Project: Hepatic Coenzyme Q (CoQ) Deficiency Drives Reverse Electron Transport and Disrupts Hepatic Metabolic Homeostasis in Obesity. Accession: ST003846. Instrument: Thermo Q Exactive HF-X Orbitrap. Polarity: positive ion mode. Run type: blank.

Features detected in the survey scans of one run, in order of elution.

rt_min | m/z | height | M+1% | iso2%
5.25 | 486.921 | 1.8e4 | - | -
5.25 | 342.961 | 1.7e4 | - | -
5.25 | 351.188 | 1.5e4 | - | -
5.25 | 237.010 | 1.4e4 | - | -
5.28 | 384.977 | 4.1e4 | - | -
5.28 | 102.969 | 3.3e4 | - | -
5.28 | 234.082 | 3.0e4 | - | -
5.28 | 314.968 | 2.6e4 | - | -
5.28 | 171.993 | 2.3e4 | - | -
5.28 | 404.917 | 2.2e4 | - | -
5.28 | 398.901 | 2.0e4 | - | -
5.28 | 287.947 | 2.0e4 | - | -
5.28 | 140.986 | 1.4e4 | - | -
5.30 | 140.999 | 3.9e4 | - | -
5.30 | 502.952 | 2.5e4 | - | -
5.30 | 468.894 | 2.4e4 | - | -
5.30 | 202.970 | 2.3e4 | - | -
5.30 | 134.097 | 2.3e4 | - | -
5.30 | 221.975 | 2.1e4 | - | -
5.30 | 314.147 | 1.6e4 | - | -
5.30 | 280.904 | 1.6e4 | - | -
5.30 | 287.938 | 1.5e4 | - | -
5.30 | 210.161 | 1.2e4 | - | -
5.30 | 140.062 | 1.1e4 | - | -
5.32 | 321.953 | 3.9e4 | - | -
5.32 | 322.914 | 3.8e4 | - | -
5.32 | 414.932 | 3.4e4 | - | -
5.32 | 167.049 | 3.4e4 | - | -
5.32 | 166.052 | 3.2e4 | - | -
5.32 | 139.973 | 2.9e4 | - | -
5.32 | 480.904 | 2.6e4 | - | -
5.32 | 379.995 | 2.6e4 | - | -
5.32 | 222.055 | 2.5e4 | - | -
5.32 | 217.048 | 2.5e4 | - | -
5.32 | 438.893 | 2.1e4 | - | -
5.32 | 290.914 | 1.8e4 | - | -
5.32 | 275.111 | 1.8e4 | - | -
5.32 | 345.980 | 1.7e4 | - | -
5.32 | 166.134 | 1.7e4 | - | -
5.32 | 273.991 | 1.7e4 | - | -
5.32 | 364.979 | 1.6e4 | - | -
5.32 | 213.153 | 1.2e4 | - | -
5.32 | 252.207 | 9.7e3 | - | -
5.34 | 253.239 | 2.7e4 | - | -
5.34 | 232.965 | 2.3e4 | - | -
5.34 | 241.999 | 1.8e4 | - | -
5.34 | 211.181 | 1.6e4 | - | -
5.36 | 184.046 | 3.3e4 | - | -
5.36 | 182.026 | 3.0e4 | - | -
5.36 | 199.949 | 2.3e4 | - | -
5.36 | 232.170 | 2.0e4 | - | -
5.36 | 285.949 | 1.9e4 | - | -
5.36 | 449.338 | 1.4e4 | - | -
5.39 | 99.979 | 3.8e4 | - | -
5.39 | 196.145 | 3.0e4 | - | -
5.39 | 187.957 | 2.1e4 | - | -
5.39 | 444.910 | 1.9e4 | - | -
5.39 | 421.974 | 1.7e4 | - | -
5.39 | 182.129 | 1.2e4 | - | -
5.39 | 240.016 | 9.1e3 | - | -
5.41 | 362.958 | 1.8e4 | - | -
5.41 | 206.118 | 1.6e4 | - | -
5.41 | 504.865 | 1.6e4 | - | -
5.41 | 223.097 | 1.5e4 | - | -
5.41 | 264.978 | 1.2e4 | - | -
5.43 | 408.939 | 2.4e4 | - | -
5.43 | 106.958 | 1.7e4 | - | -
5.43 | 301.950 | 1.5e4 | - | -
5.43 | 187.004 | 1.5e4 | - | -
5.43 | 198.971 | 1.3e4 | - | -
5.45 | 139.972 | 3.5e4 | - | -
5.45 | 129.957 | 2.1e4 | - | -
5.45 | 163.123 | 1.9e4 | - | -
5.45 | 83.086 | 1.7e4 | - | -
5.45 | 174.160 | 1.6e4 | - | -
5.45 | 318.948 | 1.4e4 | - | -
5.45 | 315.964 | 1.3e4 | - | -
5.45 | 183.035 | 1.3e4 | - | -
5.45 | 100.972 | 1.2e4 | - | -
5.47 | 177.981 | 2.3e4 | - | -
5.47 | 113.060 | 1.5e4 | - | -
5.47 | 80.050 | 1.4e4 | - | -
5.47 | 206.067 | 1.4e4 | - | -
5.47 | 181.073 | 1.4e4 | - | -
5.47 | 303.970 | 1.3e4 | - | -
5.49 | 220.181 | 3.7e4 | - | -
5.49 | 75.056 | 3.0e4 | - | -
5.49 | 182.983 | 2.5e4 | - | -
5.49 | 456.861 | 1.7e4 | - | -
5.49 | 128.119 | 1.2e4 | - | -
5.49 | 468.976 | 1.2e4 | - | -
5.49 | 155.070 | 1.1e4 | - | -
5.51 | 298.937 | 3.0e4 | - | -
5.51 | 178.142 | 2.0e4 | - | -
5.51 | 145.015 | 1.6e4 | - | -
5.51 | 427.991 | 1.3e4 | - | -
5.53 | 146.165 | 3.9e4 | - | -
5.53 | 199.993 | 2.2e4 | - | -
5.53 | 133.080 | 1.7e4 | - | -
5.53 | 237.010 | 1.3e4 | - | -
